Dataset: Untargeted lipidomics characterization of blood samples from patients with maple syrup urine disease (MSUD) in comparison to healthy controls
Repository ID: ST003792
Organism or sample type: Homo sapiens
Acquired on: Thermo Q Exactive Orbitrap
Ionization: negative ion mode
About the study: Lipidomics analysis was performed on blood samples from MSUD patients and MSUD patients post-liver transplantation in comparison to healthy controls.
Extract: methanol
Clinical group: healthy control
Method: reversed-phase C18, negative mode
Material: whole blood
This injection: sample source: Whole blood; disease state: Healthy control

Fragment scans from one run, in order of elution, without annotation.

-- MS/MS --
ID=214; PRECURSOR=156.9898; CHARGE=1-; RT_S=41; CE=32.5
59.012 / 999, 113.095 / 12, 113.925 / 10, 130.040 / 39

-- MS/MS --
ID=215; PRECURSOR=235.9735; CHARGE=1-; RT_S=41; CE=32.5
59.012 / 999, 87.056 / 24, 95.018 / 23, 105.043 / 26, 191.983 / 74

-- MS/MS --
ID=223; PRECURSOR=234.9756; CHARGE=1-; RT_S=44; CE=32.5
59.012 / 999, 131.971 / 35, 148.938 / 31, 207.951 / 58, 208.960 / 25

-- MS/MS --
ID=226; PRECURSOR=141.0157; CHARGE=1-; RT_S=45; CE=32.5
59.012 / 999

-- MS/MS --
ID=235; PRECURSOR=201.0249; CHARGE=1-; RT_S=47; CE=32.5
56.915 / 10, 59.012 / 999, 73.037 / 11, 157.034 / 68, 159.014 / 35, 174.168 / 13,
201.025 / 207

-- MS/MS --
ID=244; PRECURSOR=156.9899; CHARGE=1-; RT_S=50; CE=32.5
58.028 / 20, 59.012 / 999, 61.968 / 13, 65.013 / 22, 79.936 / 12, 113.096 / 26,
130.040 / 65

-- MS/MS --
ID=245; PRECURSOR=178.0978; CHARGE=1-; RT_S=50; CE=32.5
52.039 / 40, 55.045 / 41, 55.999 / 43, 59.012 / 120, 65.013 / 47, 83.024 / 62,
99.029 / 41, 106.039 / 58, 114.873 / 45, 119.048 / 51, 120.056 / 654, 178.098 / 999

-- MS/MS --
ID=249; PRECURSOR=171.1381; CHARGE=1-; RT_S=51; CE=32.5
65.013 / 27, 89.023 / 66, 107.875 / 21, 111.080 / 26, 144.056 / 43, 144.903 / 22,
153.091 / 83, 171.138 / 999

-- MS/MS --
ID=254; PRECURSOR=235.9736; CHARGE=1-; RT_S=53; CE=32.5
59.012 / 999, 60.016 / 28, 91.029 / 45, 191.983 / 62, 208.950 / 53, 233.823 / 22,
235.973 / 26

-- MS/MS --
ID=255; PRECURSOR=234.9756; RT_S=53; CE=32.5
51.894 / 15, 59.012 / 999, 148.939 / 29, 174.953 / 21, 207.952 / 69

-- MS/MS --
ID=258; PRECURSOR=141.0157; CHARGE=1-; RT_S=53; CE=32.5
59.012 / 999

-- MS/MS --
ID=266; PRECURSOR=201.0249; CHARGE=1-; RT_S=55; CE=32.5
59.012 / 999, 157.035 / 74, 159.013 / 28, 201.025 / 199

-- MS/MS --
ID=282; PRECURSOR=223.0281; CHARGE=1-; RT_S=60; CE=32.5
54.108 / 26, 59.012 / 469, 64.526 / 33, 91.567 / 57, 102.776 / 32, 141.014 / 34,
166.282 / 32, 166.574 / 38, 184.605 / 30, 223.028 / 999

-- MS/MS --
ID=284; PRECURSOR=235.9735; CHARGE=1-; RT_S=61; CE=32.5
53.938 / 15, 59.012 / 999, 60.015 / 18, 63.007 / 16, 106.128 / 19, 191.983 / 89,
208.950 / 34, 235.974 / 26

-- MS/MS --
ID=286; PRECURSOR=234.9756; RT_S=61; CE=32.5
59.012 / 999, 72.024 / 23, 132.992 / 18, 134.066 / 21, 148.938 / 26, 207.952 / 49

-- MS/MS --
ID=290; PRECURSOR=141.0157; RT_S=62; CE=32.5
59.012 / 999

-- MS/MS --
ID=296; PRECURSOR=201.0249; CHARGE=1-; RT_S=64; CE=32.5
57.009 / 12, 59.012 / 999, 63.936 / 10, 87.007 / 20, 119.930 / 13, 120.158 / 11,
157.035 / 84, 159.014 / 35, 201.025 / 217

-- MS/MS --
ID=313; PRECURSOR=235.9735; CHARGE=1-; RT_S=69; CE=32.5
59.012 / 999, 60.016 / 30, 191.984 / 45, 208.948 / 28, 225.782 / 25, 235.974 / 26

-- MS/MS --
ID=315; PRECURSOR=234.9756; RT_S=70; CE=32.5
59.012 / 999, 80.906 / 19, 131.154 / 19, 131.971 / 21, 148.939 / 22, 166.791 / 21,
175.962 / 27, 199.844 / 20, 207.951 / 47, 234.974 / 27

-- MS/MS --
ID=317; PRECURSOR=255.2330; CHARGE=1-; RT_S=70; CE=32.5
255.233 / 999

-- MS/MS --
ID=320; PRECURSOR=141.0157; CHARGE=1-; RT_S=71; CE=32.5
59.012 / 999, 99.005 / 11

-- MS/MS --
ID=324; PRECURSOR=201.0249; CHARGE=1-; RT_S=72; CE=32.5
59.012 / 999, 79.008 / 12, 111.010 / 12, 128.870 / 11, 157.034 / 86, 159.014 / 21,
201.025 / 205

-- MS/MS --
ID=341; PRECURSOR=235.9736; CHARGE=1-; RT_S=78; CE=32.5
59.012 / 999, 60.016 / 30, 95.128 / 18, 146.823 / 17, 189.872 / 20, 191.983 / 61,
208.950 / 32

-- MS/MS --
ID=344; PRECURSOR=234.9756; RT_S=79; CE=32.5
59.012 / 999, 148.937 / 19, 190.984 / 31, 207.952 / 58, 234.975 / 24

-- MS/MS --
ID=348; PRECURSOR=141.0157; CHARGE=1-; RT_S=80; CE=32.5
59.012 / 999, 99.005 / 13

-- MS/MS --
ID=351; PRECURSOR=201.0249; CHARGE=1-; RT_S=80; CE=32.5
59.012 / 999, 99.924 / 12, 144.052 / 11, 157.034 / 82, 159.014 / 26, 168.901 / 12,
178.150 / 11, 201.025 / 186

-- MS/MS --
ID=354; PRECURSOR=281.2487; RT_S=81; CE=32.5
223.786 / 21, 281.248 / 999

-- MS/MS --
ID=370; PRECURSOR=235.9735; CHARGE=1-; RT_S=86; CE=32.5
59.012 / 999, 98.852 / 17, 101.010 / 19, 113.137 / 18, 140.816 / 17, 141.102 / 17,
149.185 / 18, 191.983 / 72, 208.949 / 49

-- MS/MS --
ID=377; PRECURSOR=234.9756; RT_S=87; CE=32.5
59.012 / 999, 70.981 / 19, 74.054 / 17, 93.107 / 18, 131.971 / 20, 148.937 / 30,
167.926 / 21, 207.951 / 67, 234.975 / 31

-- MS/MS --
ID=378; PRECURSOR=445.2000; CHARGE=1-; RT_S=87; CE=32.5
55.365 / 29, 59.012 / 999, 64.740 / 31, 71.318 / 37, 91.434 / 29, 119.704 / 32,
127.352 / 30, 355.168 / 220, 385.180 / 96

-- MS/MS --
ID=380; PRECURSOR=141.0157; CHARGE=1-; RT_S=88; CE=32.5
59.012 / 999

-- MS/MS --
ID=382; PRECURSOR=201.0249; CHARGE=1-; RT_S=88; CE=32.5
59.012 / 999, 104.856 / 10, 138.123 / 11, 157.034 / 79, 159.014 / 23, 201.025 / 209

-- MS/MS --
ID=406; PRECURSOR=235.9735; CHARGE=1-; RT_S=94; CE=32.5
51.934 / 15, 58.062 / 16, 59.012 / 999, 60.016 / 18, 90.041 / 20, 101.911 / 18,
160.939 / 20, 191.983 / 78, 208.949 / 31, 227.082 / 20, 235.973 / 31

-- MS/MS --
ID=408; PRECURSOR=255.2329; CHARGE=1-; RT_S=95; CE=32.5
170.038 / 6, 255.233 / 999

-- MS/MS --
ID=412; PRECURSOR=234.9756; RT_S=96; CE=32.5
51.960 / 20, 59.012 / 999, 126.908 / 23, 131.971 / 23, 148.938 / 28, 163.044 / 20,
174.133 / 24, 207.952 / 52

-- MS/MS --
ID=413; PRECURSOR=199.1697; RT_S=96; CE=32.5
104.015 / 8, 199.170 / 999

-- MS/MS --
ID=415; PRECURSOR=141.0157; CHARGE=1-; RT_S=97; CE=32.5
59.012 / 999

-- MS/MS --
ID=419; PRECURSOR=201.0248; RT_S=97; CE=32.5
59.012 / 999, 86.123 / 11, 87.007 / 20, 99.925 / 12, 157.034 / 74, 158.891 / 12,
159.014 / 23, 201.025 / 169

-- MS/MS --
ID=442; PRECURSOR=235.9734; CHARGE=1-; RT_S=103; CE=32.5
59.012 / 999, 60.016 / 31, 88.923 / 21, 168.826 / 22, 169.848 / 24, 191.983 / 53,
199.782 / 26, 208.949 / 39, 234.069 / 28

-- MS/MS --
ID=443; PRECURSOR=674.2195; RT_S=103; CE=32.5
66.909 / 48, 496.129 / 38, 511.160 / 418, 525.167 / 47, 526.184 / 157, 541.998 / 38,
567.200 / 34, 570.172 / 321, 602.162 / 999, 604.556 / 39, 668.659 / 34

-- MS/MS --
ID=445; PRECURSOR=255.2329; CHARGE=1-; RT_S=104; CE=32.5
255.233 / 999

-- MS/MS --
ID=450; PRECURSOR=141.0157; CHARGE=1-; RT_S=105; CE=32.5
59.012 / 999, 91.567 / 11, 99.005 / 10

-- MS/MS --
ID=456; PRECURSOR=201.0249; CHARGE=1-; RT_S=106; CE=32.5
59.012 / 999, 87.007 / 15, 113.963 / 11, 157.034 / 84, 159.014 / 33, 201.025 / 182

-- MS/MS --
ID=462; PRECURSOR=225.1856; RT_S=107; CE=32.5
170.894 / 11, 181.159 / 13, 182.118 / 97, 225.186 / 999

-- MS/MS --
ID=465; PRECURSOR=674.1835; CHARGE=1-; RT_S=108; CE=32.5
63.976 / 28, 66.908 / 38, 100.051 / 36, 291.172 / 41, 307.929 / 47, 331.020 / 41,
376.702 / 42, 379.745 / 46, 511.160 / 418, 526.184 / 170, 570.172 / 283, 602.162 / 999

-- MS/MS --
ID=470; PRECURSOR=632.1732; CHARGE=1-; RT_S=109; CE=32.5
84.086 / 151, 101.063 / 126, 103.039 / 135, 201.793 / 163, 511.160 / 585, 526.184 / 244,
570.168 / 399, 602.159 / 999, 621.428 / 203

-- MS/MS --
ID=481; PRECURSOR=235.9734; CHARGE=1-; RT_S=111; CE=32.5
59.012 / 999, 79.938 / 25, 165.856 / 26, 191.983 / 60, 208.949 / 32

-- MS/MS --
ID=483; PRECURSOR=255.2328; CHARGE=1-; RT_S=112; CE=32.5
255.191 / 9, 255.233 / 999

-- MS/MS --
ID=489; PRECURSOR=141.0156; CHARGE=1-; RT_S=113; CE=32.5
59.012 / 999

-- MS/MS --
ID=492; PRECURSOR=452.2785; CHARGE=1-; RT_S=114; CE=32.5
78.957 / 290, 116.968 / 26, 140.010 / 304, 152.995 / 40, 196.037 / 509, 237.222 / 999,
292.960 / 28, 392.410 / 31, 452.280 / 447

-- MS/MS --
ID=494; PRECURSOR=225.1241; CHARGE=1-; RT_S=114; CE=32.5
182.118 / 370, 225.124 / 999

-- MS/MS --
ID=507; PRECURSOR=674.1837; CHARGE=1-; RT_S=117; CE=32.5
366.320 / 112, 511.159 / 407, 525.179 / 160, 526.182 / 233, 570.173 / 354, 602.164 / 999

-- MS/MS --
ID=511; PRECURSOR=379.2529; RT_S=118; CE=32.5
62.962 / 24, 78.957 / 104, 80.964 / 999, 148.942 / 33, 172.840 / 35, 199.140 / 32,
347.228 / 91, 379.253 / 320

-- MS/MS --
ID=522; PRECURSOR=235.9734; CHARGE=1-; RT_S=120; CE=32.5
59.012 / 999, 65.050 / 21, 132.048 / 26, 165.176 / 26, 191.983 / 56, 208.950 / 32

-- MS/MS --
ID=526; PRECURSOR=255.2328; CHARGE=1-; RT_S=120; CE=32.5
226.803 / 5, 255.233 / 999

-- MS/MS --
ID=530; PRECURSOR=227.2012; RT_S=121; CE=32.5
174.994 / 23, 180.903 / 21, 227.201 / 999

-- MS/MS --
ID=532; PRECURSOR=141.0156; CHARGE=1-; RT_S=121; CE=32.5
59.012 / 999

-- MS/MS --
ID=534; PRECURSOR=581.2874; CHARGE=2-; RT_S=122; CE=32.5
96.968 / 65, 128.034 / 378, 143.045 / 494, 152.994 / 464, 160.007 / 160, 177.034 / 58,
179.045 / 131, 210.088 / 141, 254.078 / 156, 272.090 / 230, 279.233 / 106, 280.237 / 170,
281.239 / 85, 282.239 / 67, 283.264 / 999, 284.269 / 117, 306.077 / 397, 419.256 / 221,
437.268 / 100, 507.318 / 156, 769.466 / 223, 772.276 / 62

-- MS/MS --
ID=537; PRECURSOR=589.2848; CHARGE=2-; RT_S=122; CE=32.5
91.566 / 731, 102.037 / 175, 128.034 / 452, 134.851 / 199, 143.045 / 372, 152.995 / 738,
160.007 / 255, 181.430 / 230, 206.544 / 210, 254.080 / 304, 272.089 / 386, 283.265 / 999,
306.077 / 704, 404.732 / 201, 433.945 / 232, 461.489 / 205, 504.530 / 254, 539.315 / 222,
684.650 / 210, 785.464 / 317, 826.562 / 237, 1174.969 / 284

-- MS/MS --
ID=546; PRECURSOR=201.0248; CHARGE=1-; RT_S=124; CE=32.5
59.012 / 999, 77.045 / 14, 87.007 / 26, 113.060 / 24, 155.032 / 18, 157.035 / 92,
159.014 / 21, 159.961 / 16, 201.024 / 223
